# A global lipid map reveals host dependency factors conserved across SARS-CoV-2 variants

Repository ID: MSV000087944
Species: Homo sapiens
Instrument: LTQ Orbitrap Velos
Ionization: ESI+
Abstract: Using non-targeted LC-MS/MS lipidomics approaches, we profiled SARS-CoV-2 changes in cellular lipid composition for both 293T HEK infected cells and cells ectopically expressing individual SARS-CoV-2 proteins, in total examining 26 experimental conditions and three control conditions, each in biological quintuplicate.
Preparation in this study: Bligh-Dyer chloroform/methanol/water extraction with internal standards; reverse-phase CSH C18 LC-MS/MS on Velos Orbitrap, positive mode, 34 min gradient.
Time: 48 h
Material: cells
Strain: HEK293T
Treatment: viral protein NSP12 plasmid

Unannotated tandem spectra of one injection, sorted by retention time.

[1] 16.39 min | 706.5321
<peaks>
184.0619: 100;
185.0706: 31;
186.0881: 15
</peaks>

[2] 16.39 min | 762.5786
<peaks>
621.5955: 100;
704.5996: 84;
577.6651: 73;
563.5884: 50;
184.0484: 41;
576.6783: 25;
703.6572: 20;
584.2438: 17;
744.6104: 17;
579.5167: 15;
575.4623: 14;
550.3495: 13;
719.7778: 11;
522.4106: 11;
450.3992: 9;
726.8356: 8;
603.6636: 7;
561.9929: 7;
524.7003: 7;
707.5297: 7;
585.2410: 6;
452.4976: 6;
296.2470: 5;
194.9778: 5;
702.6210: 5;
339.2619: 5;
306.7691: 5;
622.5375: 5;
476.3865: 5;
570.7191: 5;
294.3257: 5;
682.6531: 5;
419.4315: 5;
664.6509: 5;
341.2506: 5;
745.5518: 4
</peaks>

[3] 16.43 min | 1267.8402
<peaks>
1193.8853: 100;
1192.1390: 96;
1211.9231: 85;
1211.0706: 84;
1164.0701: 51;
1107.9150: 50;
1267.8284: 44;
982.2466: 39;
1249.7808: 38;
899.6150: 36;
1123.8502: 31;
949.8621: 30;
976.8821: 28;
883.6860: 28;
924.7605: 21;
1052.0056: 20;
932.5050: 19;
1071.7771: 19;
743.0333: 18;
731.3451: 17;
927.8236: 16;
1184.9458: 13;
763.4616: 13;
1180.9651: 13;
1191.1383: 12;
579.4379: 11;
1070.7367: 9;
1236.0446: 8;
1209.4368: 7;
1226.6473: 7;
1232.1377: 7;
1025.6018: 6;
675.6406: 5;
331.3418: 4;
1056.1173: 4;
787.6268: 3
</peaks>

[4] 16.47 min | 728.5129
<peaks>
146.9825: 100;
184.0743: 62;
545.4474: 55;
523.4652: 40;
669.4402: 29;
728.5071: 22;
544.4448: 16;
522.4624: 13;
147.9859: 10;
148.9870: 9;
543.4402: 9;
521.4590: 6;
668.4368: 4
</peaks>

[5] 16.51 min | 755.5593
<peaks>
184.0743: 100;
570.5506: 40;
185.0780: 12;
222.0162: 5;
225.2227: 4;
95.0864: 4;
272.2990: 4
</peaks>

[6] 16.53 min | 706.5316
<peaks>
184.0743: 100;
185.0778: 28;
186.0787: 12
</peaks>

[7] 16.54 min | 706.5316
<peaks>
184.0428: 100;
185.0417: 31;
186.0289: 12
</peaks>

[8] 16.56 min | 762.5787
<peaks>
621.5074: 100;
184.0138: 15;
703.4930: 13;
577.6773: 11;
704.5392: 7;
550.4727: 7;
622.1900: 5;
702.1583: 5;
744.6105: 5;
732.9377: 4
</peaks>

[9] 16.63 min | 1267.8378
<peaks>
1267.8341: 100;
1055.7466: 65;
1011.2319: 52;
1235.7909: 51;
1103.5377: 48;
827.7506: 48;
985.6834: 47;
571.6205: 37;
905.6133: 33;
774.6971: 30;
1231.8734: 25;
952.8920: 25;
1210.9792: 20;
1078.5670: 20;
1149.8760: 20;
998.4993: 19;
931.5537: 19;
1249.8940: 19;
1191.6378: 19;
1166.5682: 18;
913.3852: 17;
875.8713: 15;
923.7161: 15;
772.1815: 15;
731.4639: 14;
833.6168: 13;
929.4942: 12;
1135.8092: 12;
698.7288: 9;
1141.3669: 9;
1106.1426: 7;
829.7284: 4;
1096.7098: 4
</peaks>

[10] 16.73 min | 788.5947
<peaks>
730.6628: 100;
603.5846: 33;
729.8292: 17;
647.6930: 14;
770.6638: 10;
184.1299: 9;
728.7582: 6;
476.5266: 6;
660.9255: 5;
727.9887: 4;
577.6230: 3;
186.0935: 3
</peaks>

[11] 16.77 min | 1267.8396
<peaks>
1097.7002: 100;
1211.0507: 75;
1154.2722: 61;
726.6941: 45;
1249.0621: 44;
819.7158: 33;
984.6915: 32;
1041.7874: 29;
942.1996: 29;
569.5224: 25;
1142.0936: 23;
1039.6942: 18;
1182.9103: 13;
697.7877: 13;
906.2147: 12;
727.6111: 12;
721.3336: 10;
985.5177: 7;
875.7339: 4;
647.3815: 3
</peaks>

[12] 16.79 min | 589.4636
<peaks>
313.3157: 100;
531.3910: 19;
339.3622: 5;
265.3190: 4;
367.4502: 4
</peaks>

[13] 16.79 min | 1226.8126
<peaks>
1153.7312: 100;
1097.6670: 68;
1041.5564: 37;
1153.0580: 34;
1096.9861: 19;
985.5938: 8;
931.6280: 6;
1152.2510: 5;
1040.4119: 5;
1096.2253: 3;
1151.5574: 3;
1154.7433: 3
</peaks>

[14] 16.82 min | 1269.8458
<peaks>
1098.0674: 100;
1042.4644: 74;
932.7725: 56;
1154.8615: 54;
1043.7728: 52;
990.8264: 49;
1250.9403: 44;
1098.9586: 36;
820.4849: 33;
613.6629: 33;
986.2448: 33;
1153.5880: 32;
815.8118: 30;
1041.5973: 26;
1166.0323: 24;
985.4673: 24;
1211.8624: 19;
929.7007: 19;
1127.6434: 15;
844.0272: 11;
900.6024: 8;
1212.9492: 8;
906.6805: 8;
667.4858: 6;
828.2255: 6;
731.4318: 4
</peaks>

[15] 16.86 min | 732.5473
<peaks>
184.0419: 100;
185.0400: 26;
186.0535: 12
</peaks>

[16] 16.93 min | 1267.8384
<peaks>
1041.4545: 100;
1210.9921: 71;
1097.3289: 70;
955.8456: 52;
1250.2299: 40;
1091.7446: 33;
1153.2728: 24;
931.8371: 22;
637.4604: 14;
935.5980: 13;
1114.1647: 12;
907.6870: 11;
729.9518: 11;
447.1235: 8;
1147.8898: 8;
902.6810: 7
</peaks>

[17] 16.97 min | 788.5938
<peaks>
184.0742: 100;
448.9997: 8;
321.7739: 6;
539.0458: 6;
115.8576: 5;
783.7328: 5;
514.7037: 5;
586.1976: 5;
616.6146: 5;
260.0562: 5;
322.8606: 5;
668.1646: 5;
625.8857: 5;
541.1636: 5;
302.9132: 5;
169.9681: 4;
310.2413: 4;
247.9735: 4;
200.2239: 4
</peaks>

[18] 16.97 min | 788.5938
<peaks>
730.6111: 100;
603.6076: 26;
184.1138: 10;
647.6907: 8;
770.7972: 5;
577.6534: 4;
769.6649: 4;
601.6900: 4;
602.5750: 3;
521.5280: 3
</peaks>

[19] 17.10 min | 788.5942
<peaks>
603.6035: 100;
730.6664: 70;
647.6165: 40;
184.1209: 11;
770.7018: 10;
732.6894: 8;
771.6008: 6;
457.2961: 5;
602.6939: 5;
728.9988: 4;
577.5590: 3;
549.8737: 3
</peaks>

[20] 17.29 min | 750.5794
<peaks>
692.5836: 100;
609.5479: 50;
565.6697: 24;
691.5964: 17;
392.2898: 14;
498.4066: 9;
731.6090: 8;
732.5345: 6;
536.4752: 5;
497.4509: 5;
490.2264: 5;
733.4521: 5;
714.7911: 4;
611.6354: 4;
340.3158: 4
</peaks>

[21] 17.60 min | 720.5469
<peaks>
184.0743: 100;
185.0779: 28;
720.5491: 11;
186.0786: 11
</peaks>

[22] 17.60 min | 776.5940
<peaks>
184.0742: 100;
577.5284: 18;
437.2095: 7;
463.2246: 7;
733.4761: 6;
207.9999: 6;
646.3112: 4;
550.3372: 4;
95.1092: 4;
540.1620: 4;
477.2457: 4;
554.4219: 4;
420.3274: 4;
372.4385: 4;
99.9995: 4;
615.5811: 4;
579.6495: 4;
471.4237: 4;
151.8843: 4;
185.0784: 3;
255.2574: 3;
449.7180: 3;
154.9515: 3;
169.0328: 3;
175.9255: 3;
114.1462: 3
</peaks>

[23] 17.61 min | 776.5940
<peaks>
577.5122: 100;
718.5913: 40;
591.4851: 35;
603.5740: 21;
184.1076: 16;
733.3383: 14;
717.4937: 9;
429.2778: 6;
463.2468: 6;
759.4772: 5;
455.2967: 4;
635.5670: 4;
701.5684: 3;
495.1954: 3
</peaks>

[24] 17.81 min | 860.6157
<peaks>
675.6382: 100;
773.6185: 82;
653.6514: 49;
778.5475: 46;
207.9511: 41;
801.6868: 32;
674.6653: 28;
772.6086: 21;
762.6883: 14;
518.5244: 11;
536.5622: 11;
603.5909: 11;
652.7047: 8;
283.0471: 7;
761.6256: 7;
771.6507: 5;
843.6835: 4;
802.8273: 4;
404.2905: 4;
258.1130: 4;
800.6150: 4;
763.6873: 4;
520.5976: 3;
577.6760: 3;
860.6196: 3;
799.6089: 3
</peaks>

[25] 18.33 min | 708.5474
<peaks>
184.0743: 100;
185.0778: 27;
186.0786: 11
</peaks>

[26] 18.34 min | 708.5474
<peaks>
184.0582: 100;
185.0732: 30;
186.1325: 12
</peaks>

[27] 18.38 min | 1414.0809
<peaks>
707.5900: 100;
706.5555: 67;
708.5920: 52;
721.6340: 15;
720.5514: 8;
722.5933: 8;
890.6421: 7;
1355.1288: 5;
891.6077: 4
</peaks>

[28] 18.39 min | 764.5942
<peaks>
184.0741: 100;
623.5069: 28;
104.1074: 26;
339.2902: 11;
746.5516: 6
</peaks>

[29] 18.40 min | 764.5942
<peaks>
623.5031: 100;
706.5774: 26;
579.6552: 11;
746.5902: 11;
184.1357: 4
</peaks>

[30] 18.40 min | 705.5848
<peaks>
184.0742: 100;
185.0779: 28;
186.0782: 10
</peaks>

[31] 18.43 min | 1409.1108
<peaks>
889.7152: 100;
706.5861: 86;
703.6547: 65;
888.8638: 16;
720.6658: 10;
717.6681: 3
</peaks>

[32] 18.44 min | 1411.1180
<peaks>
890.6597: 100;
707.6226: 88;
891.6675: 69;
704.6611: 61;
889.7639: 54;
708.6770: 45;
705.6777: 43;
706.6616: 42;
703.6166: 38;
721.7207: 8;
888.9919: 8;
720.8683: 5;
719.9539: 5;
717.6478: 4;
722.6761: 4
</peaks>

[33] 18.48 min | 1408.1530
<peaks>
704.6533: 100;
887.7057: 71;
705.6635: 68;
703.6824: 59;
888.6919: 55;
886.7161: 39;
702.9322: 14;
718.5782: 3;
719.7311: 3;
686.7510: 3
</peaks>

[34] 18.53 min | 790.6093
<peaks>
649.6119: 100;
605.6210: 39;
732.6241: 36;
610.6041: 25;
184.0558: 18;
262.2608: 12;
591.5582: 11;
628.6196: 9;
604.7697: 8;
603.7391: 5;
648.9488: 5;
612.8033: 4;
730.4277: 3
</peaks>

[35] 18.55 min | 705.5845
<peaks>
184.0741: 100;
185.0778: 28;
186.0785: 13
</peaks>

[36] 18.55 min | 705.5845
<peaks>
184.0694: 100;
185.0793: 34;
687.6064: 15;
186.0659: 13
</peaks>

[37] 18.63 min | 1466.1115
<peaks>
733.6327: 100;
732.6969: 66;
734.5980: 53;
747.6575: 14;
746.6753: 9;
748.6565: 6;
732.0707: 6;
916.6835: 6;
1407.2129: 4;
917.6696: 3
</peaks>

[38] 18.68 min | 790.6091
<peaks>
732.5435: 100;
184.0497: 34;
649.5764: 11;
605.6766: 9;
524.3632: 5
</peaks>

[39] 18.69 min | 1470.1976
<peaks>
915.6780: 100;
732.5319: 90;
738.6721: 66;
914.9751: 20;
746.6017: 9;
737.7728: 6;
733.6627: 3
</peaks>

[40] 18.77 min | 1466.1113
<peaks>
733.6018: 100;
732.5902: 68;
734.5788: 55;
747.6512: 12;
748.6780: 9;
746.5457: 7;
1407.2407: 6;
916.7168: 5;
917.6337: 3
</peaks>
